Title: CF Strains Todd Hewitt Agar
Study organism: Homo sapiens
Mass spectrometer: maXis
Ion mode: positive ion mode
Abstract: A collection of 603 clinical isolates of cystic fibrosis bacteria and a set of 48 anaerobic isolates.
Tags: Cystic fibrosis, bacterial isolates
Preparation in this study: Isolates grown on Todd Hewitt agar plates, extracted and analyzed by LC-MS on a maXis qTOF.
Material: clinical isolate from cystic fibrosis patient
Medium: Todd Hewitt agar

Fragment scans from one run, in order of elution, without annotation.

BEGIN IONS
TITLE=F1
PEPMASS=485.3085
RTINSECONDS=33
244.1644 100
86.0969 30
129.1016 20
131.1167 19
245.1124 19
84.0851 18
225.1203 16
130.0860 15
195.1140 14
226.1258 14
END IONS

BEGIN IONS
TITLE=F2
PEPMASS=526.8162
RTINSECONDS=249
229.1546 100
284.1966 43
185.1287 37
441.7655 20
285.1995 18
185.1652 17
230.1573 17
425.2073 16
376.2228 15
213.1605 14
END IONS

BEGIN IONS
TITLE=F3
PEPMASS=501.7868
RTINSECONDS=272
229.1547 100
383.2280 52
376.2238 42
286.1744 40
217.1335 34
185.1635 33
399.2037 33
120.0829 31
183.1489 27
261.1219 26
END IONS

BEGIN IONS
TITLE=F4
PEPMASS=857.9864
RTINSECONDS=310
473.2755 100
474.2727 42
344.1857 20
588.2897 20
856.4734 18
671.4083 17
507.3230 16
572.3318 16
525.1772 16
376.2188 15
END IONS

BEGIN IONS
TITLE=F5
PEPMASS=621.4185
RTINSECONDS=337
621.4143 100
245.1309 15
312.0155 15
231.8999 14
526.1479 14
233.1883 14
540.0273 14
331.1822 13
153.0939 13
426.9652 12
END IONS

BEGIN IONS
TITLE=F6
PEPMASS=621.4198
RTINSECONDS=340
621.4203 100
540.0056 23
453.3044 17
230.2504 16
451.1729 15
573.3309 15
117.1578 14
401.7429 14
406.8914 13
368.2832 13
END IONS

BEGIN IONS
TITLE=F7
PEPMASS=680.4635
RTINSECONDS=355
680.4628 100
469.0089 18
140.1423 16
380.1033 15
359.1989 14
487.1508 14
678.4327 13
588.2002 13
377.0014 13
621.0106 13
END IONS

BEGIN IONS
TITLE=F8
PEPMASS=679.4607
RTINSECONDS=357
679.4582 100
131.0121 12
110.9044 11
408.9141 11
149.0128 10
567.0118 9
531.3089 9
453.2190 9
356.0821 9
193.9966 9
END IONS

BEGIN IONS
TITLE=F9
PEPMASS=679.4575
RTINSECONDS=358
679.4564 100
326.9413 12
390.9063 12
151.0054 12
217.1189 12
445.2510 11
285.0526 11
663.0892 10
115.9577 10
252.1522 10
END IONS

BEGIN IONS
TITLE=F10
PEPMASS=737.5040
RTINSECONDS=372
737.5031 100
437.1917 28
81.0775 16
226.9742 11
214.0226 11
581.9784 10
158.0156 10
716.5134 10
190.0274 10
117.0910 10
END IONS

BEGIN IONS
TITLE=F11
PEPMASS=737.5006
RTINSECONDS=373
737.4988 100
437.1891 11
472.8951 10
649.2590 8
117.0915 8
237.0962 7
267.0931 7
436.0622 7
735.4397 6
543.9517 6
END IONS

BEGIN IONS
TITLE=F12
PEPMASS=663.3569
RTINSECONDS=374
663.3550 100
437.1877 37
135.0796 16
203.0938 14
340.1598 14
438.2003 13
514.6024 13
487.2027 13
181.9512 11
129.1031 11
END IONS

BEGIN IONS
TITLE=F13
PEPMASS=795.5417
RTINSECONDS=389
795.5446 100
169.0129 10
361.2318 10
175.1274 9
228.9726 9
500.1171 9
469.8048 9
327.1282 8
468.2248 8
650.0086 8
END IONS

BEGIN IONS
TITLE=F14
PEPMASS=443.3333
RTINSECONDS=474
443.3345 100
102.0950 12
340.3250 12
269.0755 10
299.1997 10
231.1559 10
184.1676 10
355.2309 10
399.2397 9
439.2647 9
END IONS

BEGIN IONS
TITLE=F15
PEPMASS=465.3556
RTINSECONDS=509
465.3559 100
181.0838 18
213.0815 13
212.1307 12
102.0912 12
245.9319 12
368.3640 12
254.9796 11
107.0818 11
296.0793 10
END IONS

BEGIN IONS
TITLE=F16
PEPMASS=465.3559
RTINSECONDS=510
465.3559 100
368.3460 14
304.8873 11
171.1342 10
267.1136 10
153.0551 9
283.0333 9
205.1792 9
322.2222 9
337.0225 9
END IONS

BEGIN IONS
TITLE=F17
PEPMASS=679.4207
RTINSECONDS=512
679.4224 100
551.3316 9
552.3478 7
394.3227 6
323.1862 6
342.1841 5
537.4906 5
545.0018 5
435.1923 5
162.0621 5
END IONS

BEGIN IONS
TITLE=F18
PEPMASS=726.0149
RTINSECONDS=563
685.4354 100
686.4355 26
687.4374 15
551.4953 10
117.0909 8
703.4319 7
215.1373 7
233.1724 7
177.1143 6
188.1025 6
END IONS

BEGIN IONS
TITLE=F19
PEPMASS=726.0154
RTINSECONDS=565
685.4329 100
686.4381 47
186.1226 19
175.1314 16
215.1430 16
663.4515 14
687.4393 13
117.0899 11
551.5098 9
235.1652 9
END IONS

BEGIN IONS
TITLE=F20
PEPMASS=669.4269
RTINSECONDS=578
669.4249 100
175.1322 25
200.1191 24
132.1017 22
87.0436 19
203.1295 18
230.1411 15
258.1648 14
122.0267 14
227.1264 13
END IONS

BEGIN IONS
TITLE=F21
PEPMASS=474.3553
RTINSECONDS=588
474.3513 100
362.2275 36
472.3395 22
203.0684 19
413.2699 16
472.3721 14
149.0268 14
471.3171 13
80.9521 13
96.0918 13
END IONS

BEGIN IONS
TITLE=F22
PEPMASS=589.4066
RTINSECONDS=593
199.1317 100
414.2648 17
310.3153 16
587.5567 15
200.1346 14
200.1642 13
209.1216 13
587.4234 12
79.0534 11
133.0910 11
END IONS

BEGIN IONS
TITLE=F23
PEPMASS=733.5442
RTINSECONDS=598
733.5446 100
589.5172 14
205.1077 13
215.1378 13
85.0412 13
407.3040 13
198.9173 12
594.3312 12
217.1515 12
591.5406 12
END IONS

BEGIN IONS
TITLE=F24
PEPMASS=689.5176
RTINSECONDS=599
689.5198 100
190.8967 30
686.4421 20
113.0650 19
157.1000 18
257.2513 16
182.8780 15
177.1174 15
147.0527 14
279.2267 14
END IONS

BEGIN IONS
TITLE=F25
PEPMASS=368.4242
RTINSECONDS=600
368.4279 100
324.3239 21
180.0021 7
325.2155 6
183.1842 6
184.1706 6
349.3104 6
324.2197 6
339.3398 6
283.3107 5
END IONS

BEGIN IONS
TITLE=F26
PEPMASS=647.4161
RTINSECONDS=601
645.4889 100
647.4208 34
91.0580 15
583.4662 14
235.1334 13
313.1901 13
405.8573 13
537.3248 13
431.3520 13
140.0836 12
END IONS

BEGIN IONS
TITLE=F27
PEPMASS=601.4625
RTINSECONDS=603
601.4648 100
337.1082 14
261.1707 12
91.0614 10
559.7016 10
89.0580 10
557.3948 9
174.0399 9
223.0996 9
255.1246 9
END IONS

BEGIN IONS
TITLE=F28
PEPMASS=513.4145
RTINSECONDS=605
513.4112 100
317.3084 6
438.1029 6
371.1709 6
363.8020 5
140.8467 5
466.0724 5
284.2630 5
251.2976 4
256.2672 4
END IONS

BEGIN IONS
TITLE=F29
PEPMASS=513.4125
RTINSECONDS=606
513.4107 100
284.8094 6
399.2635 5
274.9243 5
204.9053 5
134.0857 5
189.1649 5
243.0656 5
107.9701 5
252.8852 5
END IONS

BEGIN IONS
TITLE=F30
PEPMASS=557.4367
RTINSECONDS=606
557.4380 100
324.0258 11
554.8864 11
175.1567 11
161.0585 11
188.0701 10
226.9499 10
300.8662 10
444.2451 10
505.5067 10
END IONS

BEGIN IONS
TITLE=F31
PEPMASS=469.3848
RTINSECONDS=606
469.3871 100
184.8931 15
200.8620 11
93.0682 11
421.9523 11
196.8840 10
243.9590 10
467.3154 10
466.3788 10
311.0974 9
END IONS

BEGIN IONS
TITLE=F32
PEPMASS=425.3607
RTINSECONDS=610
425.3598 100
279.1605 5
275.2912 5
175.0388 4
77.0792 4
134.9992 4
301.1259 4
378.1300 4
127.1168 4
363.3180 4
END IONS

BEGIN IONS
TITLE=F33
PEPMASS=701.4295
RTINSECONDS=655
701.4307 100
563.4958 24
87.0419 21
699.4954 14
176.0725 14
697.1696 13
117.1081 13
699.0026 13
158.9690 12
698.4429 10
END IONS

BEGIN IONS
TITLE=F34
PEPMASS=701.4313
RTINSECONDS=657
701.4306 100
563.5073 33
564.5065 19
698.4539 18
226.9509 17
698.9452 17
233.2194 15
429.7767 15
476.3008 15
178.1455 14
END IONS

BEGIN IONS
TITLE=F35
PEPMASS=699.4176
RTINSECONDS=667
699.4152 100
157.1051 13
530.8387 13
548.3721 12
352.8121 12
264.1783 12
273.2502 11
319.0152 11
197.1051 11
282.2881 10
END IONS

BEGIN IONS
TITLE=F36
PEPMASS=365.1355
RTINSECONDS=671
132.9853 100
112.0882 88
183.1922 80
184.1864 73
309.1427 71
321.1764 66
90.9782 63
162.0590 52
147.9117 49
291.0818 43
END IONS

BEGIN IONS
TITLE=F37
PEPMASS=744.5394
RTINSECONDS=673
744.5344 100
742.5245 21
684.5086 20
269.1019 17
685.5242 15
226.9591 15
309.1851 14
440.9459 14
324.1371 14
251.0887 13
END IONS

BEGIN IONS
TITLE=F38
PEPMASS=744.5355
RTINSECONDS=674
744.5354 100
684.5172 16
460.2652 14
469.2778 14
336.9836 13
475.0835 13
509.3334 12
687.4716 12
280.1425 11
510.3973 11
END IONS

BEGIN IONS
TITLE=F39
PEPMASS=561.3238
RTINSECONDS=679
561.3290 100
559.3815 79
559.5175 50
515.3198 46
176.0669 27
310.3087 25
258.1121 24
516.3250 22
227.9481 21
219.7485 18
END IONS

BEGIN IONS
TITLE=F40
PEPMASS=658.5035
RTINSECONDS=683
658.5037 100
656.4888 50
544.3641 17
184.9784 13
545.3660 11
337.6870 11
193.0789 10
225.0734 10
546.3929 10
547.3755 10
END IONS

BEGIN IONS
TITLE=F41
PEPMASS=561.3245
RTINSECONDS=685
559.3821 100
559.5214 68
561.3280 48
282.2787 29
515.3240 22
123.9428 17
451.3231 16
493.3793 16
441.3510 16
527.3943 15
END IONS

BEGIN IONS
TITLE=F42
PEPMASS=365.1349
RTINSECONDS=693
184.8849 100
151.9303 99
163.0019 92
162.0921 86
324.3194 82
177.1064 81
80.9504 71
291.2144 70
220.0965 69
363.1011 64
END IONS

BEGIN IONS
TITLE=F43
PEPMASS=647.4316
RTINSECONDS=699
647.4278 100
218.9160 20
645.4896 18
311.0224 17
473.3491 17
481.1967 17
235.1564 16
229.1412 16
226.9467 16
177.0930 15
END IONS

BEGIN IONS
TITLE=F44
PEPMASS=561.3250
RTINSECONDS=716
561.3269 100
559.3815 63
559.5183 22
515.3245 17
147.0188 14
162.0529 13
361.2025 13
265.0638 13
469.3322 12
559.6279 12
END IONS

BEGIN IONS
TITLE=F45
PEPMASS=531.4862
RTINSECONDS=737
531.4834 100
90.9773 22
226.9566 17
131.1374 15
184.8834 15
253.0753 15
529.3821 13
312.3496 13
68.0952 13
162.0517 13
END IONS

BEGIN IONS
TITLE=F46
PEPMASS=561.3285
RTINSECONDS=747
561.3246 100
559.3798 64
559.5153 54
135.0109 25
516.3094 22
158.9663 16
435.6864 15
341.1960 14
301.2192 12
515.3263 12
END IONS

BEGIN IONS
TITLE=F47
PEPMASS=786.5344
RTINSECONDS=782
124.0878 100
125.0815 33
551.3376 19
664.4500 18
607.3881 18
106.0781 16
312.0824 16
200.1274 15
609.3900 15
783.1632 13
END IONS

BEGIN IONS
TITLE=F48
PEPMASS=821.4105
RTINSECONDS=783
685.4341 100
686.4376 48
687.4451 17
56.0408 13
159.0893 13
405.9049 12
364.0941 12
160.0762 11
259.0971 11
158.1518 11
END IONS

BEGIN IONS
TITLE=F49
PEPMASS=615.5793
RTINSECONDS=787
615.5804 100
162.0537 13
216.9191 12
205.0415 12
342.0831 11
344.7503 11
90.9780 11
415.0947 11
148.1872 11
176.0682 11
END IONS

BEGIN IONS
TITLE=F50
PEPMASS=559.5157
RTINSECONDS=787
559.5165 100
218.9149 24
226.9535 22
158.9630 20
216.9268 18
515.3149 15
175.0430 15
529.3162 15
162.0494 14
184.9828 14
END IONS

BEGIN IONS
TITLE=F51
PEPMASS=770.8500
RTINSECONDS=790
226.9531 100
362.9257 73
430.9127 38
158.9669 21
298.0327 20
311.9415 18
191.0670 16
299.0206 15
449.9908 15
90.9762 15
END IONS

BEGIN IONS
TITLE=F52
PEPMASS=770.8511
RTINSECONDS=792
226.9524 100
430.9143 34
362.9283 22
431.9164 9
294.9365 8
498.9120 8
767.4894 7
566.8847 6
230.9869 6
298.0246 6
END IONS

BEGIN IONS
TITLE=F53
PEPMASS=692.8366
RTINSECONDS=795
226.9506 100
216.9216 54
420.8779 24
90.9779 19
352.9015 16
371.1555 15
523.5002 15
549.4953 15
690.3962 14
97.1015 13
END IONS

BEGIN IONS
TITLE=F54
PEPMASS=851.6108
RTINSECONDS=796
551.5004 100
552.5065 34
226.9482 31
299.2579 31
301.1086 30
851.6181 19
553.5070 16
164.9644 16
177.0480 15
595.0361 14
END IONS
